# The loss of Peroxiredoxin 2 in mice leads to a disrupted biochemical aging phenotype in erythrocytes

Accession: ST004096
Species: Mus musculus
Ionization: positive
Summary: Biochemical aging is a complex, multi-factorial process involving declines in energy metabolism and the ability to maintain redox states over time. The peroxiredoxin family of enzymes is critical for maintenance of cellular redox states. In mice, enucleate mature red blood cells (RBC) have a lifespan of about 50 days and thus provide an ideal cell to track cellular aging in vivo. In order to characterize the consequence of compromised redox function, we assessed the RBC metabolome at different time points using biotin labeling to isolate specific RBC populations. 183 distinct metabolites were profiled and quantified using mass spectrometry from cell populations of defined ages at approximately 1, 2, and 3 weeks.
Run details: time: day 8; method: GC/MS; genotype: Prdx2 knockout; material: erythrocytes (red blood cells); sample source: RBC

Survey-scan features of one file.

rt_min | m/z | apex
3.29 | 144.1 | 5.8e5
3.30 | 89.1 | 4.5e5
3.33 | 71.5 | 2.8e5
3.35 | 143.2 | 4.7e5
3.36 | 71.8 | 4.6e5
3.37 | 147.1 | 1.2e7
3.37 | 66.0 | 8.9e5
3.37 | 203.2 | 7.1e5
3.37 | 131.0 | 6.1e5
3.37 | 114.1 | 5.1e5
3.37 | 145.3 | 5.0e5
3.37 | 204.2 | 3.4e5
3.37 | 133.0 | 2.8e5
3.37 | 145.8 | 6.4e5
3.39 | 58.1 | 1.1e7
3.39 | 101.1 | 7.9e6
3.39 | 86.1 | 3.4e6
3.39 | 56.1 | 9.0e5
3.39 | 57.1 | 5.9e5
3.40 | 70.1 | 2.1e7
3.40 | 144.1 | 1.3e7
3.40 | 159.1 | 8.8e6
3.40 | 116.1 | 5.8e6
3.40 | 102.1 | 4.5e6
3.40 | 59.1 | 2.1e6
3.40 | 157.7 | 1.8e6
3.40 | 68.1 | 1.2e6
3.40 | 142.2 | 8.3e5
3.40 | 55.1 | 6.5e5
3.40 | 61.1 | 6.1e5
3.40 | 60.1 | 5.0e5
3.40 | 114.6 | 3.6e5
3.41 | 73.0 | 3.1e7
3.41 | 158.2 | 2.9e6
3.41 | 69.1 | 2.8e6
3.41 | 100.1 | 1.3e6
3.41 | 143.1 | 1.1e6
3.41 | 115.3 | 7.3e5
3.41 | 131.1 | 6.4e5
3.41 | 64.5 | 5.9e5
